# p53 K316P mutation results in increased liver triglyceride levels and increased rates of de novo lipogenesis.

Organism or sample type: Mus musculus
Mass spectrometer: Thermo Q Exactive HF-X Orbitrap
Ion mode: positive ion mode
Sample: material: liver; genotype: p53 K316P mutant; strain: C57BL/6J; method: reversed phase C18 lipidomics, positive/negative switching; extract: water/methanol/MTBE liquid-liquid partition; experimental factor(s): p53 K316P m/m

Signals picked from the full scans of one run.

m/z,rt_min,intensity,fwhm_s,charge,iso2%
1086.7953,12.90,2.9e6,33,1,-
689.6434,12.90,2.5e6,5,-,-
493.4260,12.90,1.7e6,18,-,-
750.5587,12.90,1.4e6,30,-,-
602.6247,12.92,1.7e7,7,1,-
282.2795,12.92,1.4e7,12,1,-
862.7507,12.92,1.1e7,14,1,-
864.7086,12.92,9.9e6,20,-,-
1467.2513,12.92,9.2e6,5,1,-
737.7501,12.92,7.7e6,5,-,-
435.3475,12.92,7.5e6,5,-,-
751.7666,12.92,6.2e6,5,-,-
589.4836,12.92,6.2e6,16,1,-
914.7255,12.92,5.9e6,26,1,-
368.3895,12.92,5.8e6,5,-,-
1391.2414,12.92,5.3e6,8,1,-
631.5669,12.92,4.5e6,12,-,-
489.3948,12.92,3.6e6,5,-,-
932.7878,12.92,2.2e6,12,1,-
388.3941,12.92,1.5e6,75,-,-
888.7657,12.94,2.3e7,14,1,-
893.7228,12.94,1.7e7,11,1,-
688.6016,12.94,1.3e7,7,1,-
1365.2257,12.94,1.1e7,5,1,54
1339.2069,12.94,4.9e6,5,1,-
920.7406,12.94,4.8e6,23,-,-
656.6543,12.94,4.5e6,5,-,-
906.7744,12.94,4.2e6,16,1,-
909.6953,12.94,3.6e6,15,1,-
752.6780,12.94,1.6e6,11,-,-
836.5453,12.94,1.4e6,37,-,-
814.6954,12.97,2.6e7,8,-,-
579.5357,12.97,2.4e7,7,1,-
409.3320,12.97,2.4e7,7,1,-
383.3164,12.97,1.1e7,7,1,-
819.6518,12.97,8.0e6,7,1,-
895.6799,12.97,6.9e6,20,1,-
712.6822,12.97,5.1e6,7,1,-
519.4421,12.97,3.8e6,8,-,-
517.4264,12.97,3.6e6,9,-,-
869.6656,12.97,3.4e6,16,1,-
1395.9365,12.97,2.9e6,8,1,-
662.6456,12.97,2.7e6,7,-,-
691.5762,12.97,2.1e6,11,-,-
836.6244,12.97,2.1e6,8,-,-
935.7106,12.97,2.1e6,12,-,-
911.6533,12.97,2.0e6,23,-,-
706.5471,12.97,1.8e6,14,-,-
768.7063,12.97,1.6e6,12,-,-
921.6954,12.99,2.3e7,15,1,-
860.7110,12.99,3.2e6,5,-,-
740.5236,12.99,1.7e6,5,-,-
1104.8021,12.99,1.7e6,22,1,-
765.5273,12.99,1.4e6,41,-,-
1421.9504,13.01,1.3e7,9,1,-
971.7113,13.01,1.2e7,7,1,-
937.6702,13.01,7.7e6,12,-,-
1438.9761,13.01,5.5e6,10,1,-
987.6854,13.01,4.9e6,5,1,-
338.3418,13.01,4.4e6,65,-,-
619.4728,13.01,3.8e6,12,1,-
1443.9315,13.01,3.0e6,8,1,-
1016.7696,13.03,5.5e6,5,1,-
1491.9195,13.03,4.9e6,7,1,-
1513.9117,13.03,1.9e6,8,-,-
1464.9920,13.06,3.2e7,10,1,-
897.7514,13.06,2.2e7,19,1,-
1469.9456,13.06,1.9e7,8,1,-
871.7366,13.06,1.8e7,15,1,-
914.7815,13.06,1.1e7,16,1,-
750.6609,13.06,1.0e7,8,1,-
615.4990,13.06,8.5e6,15,1,-
866.7780,13.06,7.2e6,5,1,-
857.7592,13.06,7.0e6,11,1,17
883.7768,13.06,6.5e6,10,-,-
776.6765,13.06,5.0e6,8,1,-
880.7565,13.06,4.5e6,12,-,-
1488.9942,13.06,4.2e6,11,1,-
913.7261,13.06,4.1e6,11,-,-
755.6166,13.06,3.4e6,7,-,-
607.4939,13.06,2.4e6,7,-,-
939.7398,13.06,2.3e6,11,-,-
648.6574,13.06,2.3e6,10,-,-
908.7816,13.06,2.2e6,14,1,-
809.5878,13.06,2.2e6,23,-,-
972.8583,13.06,1.6e6,12,-,-
958.8433,13.06,1.5e6,11,1,-
581.4568,13.06,1.3e6,8,-,-
890.7242,13.08,2.7e7,24,1,-
1128.3169,13.08,2.2e7,7,1,-
1519.9607,13.08,1.6e7,7,1,49
602.5229,13.08,1.6e7,26,-,-
923.7677,13.08,1.1e7,20,1,28
635.6532,13.08,9.2e6,5,-,-
704.6916,13.08,6.1e6,7,1,-
938.6732,13.08,5.2e6,14,-,-
823.6821,13.08,4.3e6,18,-,-
886.7502,13.08,2.3e6,12,-,-
862.6433,13.08,2.0e6,16,-,-
885.7860,13.08,1.7e6,5,-,-
